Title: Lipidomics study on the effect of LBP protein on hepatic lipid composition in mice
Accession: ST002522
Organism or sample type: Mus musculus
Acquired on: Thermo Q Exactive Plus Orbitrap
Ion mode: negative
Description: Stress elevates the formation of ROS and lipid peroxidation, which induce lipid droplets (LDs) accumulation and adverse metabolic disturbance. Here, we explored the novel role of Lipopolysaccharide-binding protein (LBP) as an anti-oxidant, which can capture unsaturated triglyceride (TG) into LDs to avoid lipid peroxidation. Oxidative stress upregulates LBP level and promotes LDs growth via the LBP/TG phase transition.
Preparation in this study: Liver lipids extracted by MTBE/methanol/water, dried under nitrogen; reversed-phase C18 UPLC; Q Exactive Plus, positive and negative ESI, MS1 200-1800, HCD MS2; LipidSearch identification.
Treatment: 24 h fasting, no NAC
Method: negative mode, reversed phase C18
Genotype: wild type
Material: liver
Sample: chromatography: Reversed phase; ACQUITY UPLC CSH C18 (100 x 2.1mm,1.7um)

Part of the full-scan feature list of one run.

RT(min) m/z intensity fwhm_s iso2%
6.08 672.448 1.3e5 8 -
6.08 607.463 1.3e5 18 -
6.11 498.417 9.5e4 7 -
6.11 382.178 8.9e4 38 -
6.11 765.426 8.6e4 11 -
6.13 651.448 2.5e5 14 -
6.13 668.440 1.1e5 12 -
6.15 832.538 7.5e5 7 -
6.15 900.526 2.2e5 7 -
6.15 918.545 1.3e5 11 -
6.15 781.523 1.0e5 14 -
6.15 968.515 9.4e4 5 -
6.15 1126.374 9.0e4 55 -
6.17 743.487 9.3e5 14 12
6.17 607.422 1.9e5 8 -
6.17 426.172 1.0e5 67 -
6.20 776.499 2.8e5 8 -
6.20 597.393 9.1e4 7 -
6.22 379.158 3.6e5 69 -
6.22 435.221 1.8e5 8 -
6.22 756.518 1.5e5 10 -
6.22 636.461 8.5e4 11 -
6.24 882.551 4.0e5 12 -
6.24 610.446 1.9e5 8 -
6.24 638.441 1.4e5 10 -
6.27 861.490 6.6e5 8 14
6.27 997.466 1.2e5 8 21
6.29 905.594 3.9e5 6 18
6.29 381.174 3.2e5 58 -
6.29 929.478 2.4e5 8 18
6.29 895.565 2.1e5 7 48
6.29 1019.572 1.8e5 6 38
6.29 403.158 1.1e5 65 -
6.29 922.585 1.0e5 7 -
6.29 973.582 8.7e4 6 -
6.31 843.518 1.4e6 15 15
6.31 840.540 2.3e5 7 -
6.31 662.464 2.2e5 7 -
6.31 723.499 1.6e5 7 -
6.31 731.398 1.4e5 6 -
6.31 935.505 1.3e5 8 -
6.31 617.421 1.2e5 6 -
6.31 549.220 1.2e5 5 -
6.31 1124.376 1.0e5 48 -
6.34 866.556 9.9e5 11 19
6.34 699.433 1.3e5 12 -
6.34 762.508 1.0e5 10 -
6.34 800.545 9.0e4 10 -
6.36 520.377 1.6e5 10 -
6.36 887.506 1.3e5 8 -
6.36 782.476 1.2e5 8 -
6.36 398.310 9.8e4 15 -
6.38 767.487 6.1e5 10 -
6.38 858.552 3.6e5 14 -
6.38 538.411 1.0e5 5 -
6.38 652.389 1.0e5 7 -
6.40 459.327 5.3e5 7 -
6.40 746.498 3.3e5 8 13
6.40 505.332 2.0e5 7 -
6.40 493.372 1.5e5 17 -
6.40 397.205 1.2e5 7 -
6.43 1540.012 1.5e5 7 -
6.43 899.461 1.2e5 7 -
6.43 827.460 1.0e5 7 -
6.43 967.449 9.7e4 8 -
6.45 837.490 1.2e6 8 12
6.45 842.555 6.4e5 15 -
6.45 905.477 4.1e5 8 13
6.45 791.487 3.0e5 10 -
6.45 855.506 1.9e5 10 -
6.45 917.541 1.9e5 10 24
6.45 973.465 1.7e5 10 24
6.45 836.567 1.5e5 15 -
6.45 955.594 1.2e5 7 -
6.45 888.597 1.1e5 8 -
6.45 869.428 1.1e5 7 -
6.45 868.421 9.0e4 8 -
6.47 905.520 2.8e5 10 21
6.47 847.533 2.8e5 10 -
6.47 896.545 1.7e5 10 -
6.47 820.568 1.2e5 15 -
6.47 892.572 1.1e5 10 -
6.47 301.222 8.6e4 11 -
6.50 731.398 9.7e5 8 16
6.50 617.421 9.7e5 7 10
6.50 607.392 6.0e5 8 38
6.50 685.409 4.6e5 7 13
6.50 634.412 3.7e5 7 22
6.50 571.416 2.4e5 7 -
6.50 277.123 1.6e5 8 -
6.50 951.637 8.5e4 8 -
6.52 643.437 6.0e5 8 8
6.52 757.414 5.4e5 8 22
6.52 633.408 3.5e5 8 -
6.52 711.424 3.3e5 8 -
6.52 522.393 3.3e5 9 -
6.52 901.546 3.1e5 11 -
6.52 549.220 1.7e5 11 21
6.52 660.427 1.7e5 8 -
6.52 816.540 1.2e5 15 -
6.52 548.409 1.1e5 10 -
6.52 597.431 1.1e5 7 -
6.52 656.435 8.9e4 11 -
6.52 957.624 8.5e4 5 -
6.54 686.465 1.0e5 8 -
6.56 822.530 1.4e6 8 14
6.56 843.519 1.3e6 10 -
6.56 890.516 9.1e4 8 -
6.58 778.503 1.4e6 19 21
6.58 743.399 2.9e5 7 17
6.58 629.421 2.9e5 7 -
6.58 769.421 2.0e5 8 10
6.58 619.393 1.8e5 7 -
6.58 655.437 1.7e5 6 -
6.58 697.408 1.4e5 7 -
6.58 646.410 1.3e5 6 -
6.58 645.408 1.2e5 6 -
6.58 790.527 1.1e5 7 -
6.58 583.416 9.3e4 7 -
6.61 397.205 5.0e5 7 -
6.61 442.203 1.4e5 7 -
6.63 818.555 3.3e5 23 -
6.63 831.504 2.2e5 10 -
6.66 869.534 1.7e6 8 18
6.66 745.527 1.2e5 7 -
6.66 937.522 9.5e4 7 -
6.66 762.510 8.8e4 8 -
6.68 621.438 3.8e5 8 12
6.68 910.584 1.6e5 13 -
6.68 611.409 1.6e5 8 40
6.68 810.530 9.9e4 7 -
6.70 872.545 1.3e6 14 16
6.70 881.519 1.2e6 8 14
6.70 817.503 1.2e6 10 -
6.70 616.462 4.5e5 8 -
6.70 683.438 2.1e5 8 -
6.70 940.534 1.0e5 14 -
6.70 797.415 1.0e5 8 -
6.73 858.551 6.5e5 8 17
6.73 804.519 4.4e5 11 -
6.73 855.504 4.1e5 8 -
6.73 754.503 3.0e5 15 -
6.73 800.545 2.6e5 7 27
6.73 586.452 1.6e5 7 -
6.73 730.504 1.3e5 7 28
6.73 752.449 1.2e5 13 -
6.73 638.464 1.0e5 7 -
6.75 693.495 8.5e5 14 13
6.75 699.433 8.5e5 8 10
6.75 778.566 4.6e5 7 17
6.75 767.487 3.7e5 8 -
6.75 683.467 2.6e5 14 27
6.75 862.583 2.5e5 15 -
6.75 837.519 2.5e5 7 19
6.75 757.501 1.5e5 8 -
6.75 710.486 1.4e5 14 -
6.75 689.403 1.3e5 8 35
6.75 863.507 9.6e4 10 -
6.75 735.531 8.7e4 6 -
6.77 808.493 2.4e5 6 35
6.77 813.411 2.2e5 8 -
6.77 716.424 1.3e5 8 -
6.77 424.156 1.3e5 64 -
6.77 767.423 1.2e5 8 -
6.80 604.462 3.1e5 9 -
6.80 717.471 1.9e5 7 -
6.80 846.586 1.9e5 9 -
6.82 882.555 5.0e5 6 22
6.82 807.473 1.3e5 14 -
6.82 791.487 1.2e5 9 -
6.82 677.500 8.9e4 15 -
6.84 842.556 1.1e6 10 20
6.84 887.504 6.4e5 10 17
6.84 955.493 2.7e5 10 16
6.84 204.880 2.6e5 7 -
6.84 826.561 2.0e5 9 -
6.84 205.130 1.3e5 7 -
6.84 1023.481 1.2e5 10 -
6.84 204.886 1.1e5 7 -
6.87 857.519 1.4e6 8 14
6.87 758.476 3.5e5 13 10
6.87 840.539 1.6e5 7 -
6.87 734.477 1.3e5 10 -
6.87 575.469 1.2e5 6 -
6.87 781.522 1.1e5 6 -
6.89 866.556 6.8e5 8 -
6.89 864.543 1.6e5 6 -
6.89 882.519 1.0e5 4 -
6.89 919.609 9.5e4 6 -
6.91 806.535 3.0e5 22 -
6.91 903.560 1.4e5 11 -
6.91 913.522 1.1e5 7 -
6.94 652.457 1.0e6 8 8
6.94 886.582 3.3e5 8 -
6.94 870.586 2.4e5 8 -
6.94 811.473 1.0e5 10 -
6.96 1370.780 3.8e5 8 37
6.96 990.549 1.3e5 7 -
6.98 793.503 1.6e6 8 -
6.98 866.516 3.3e5 8 13
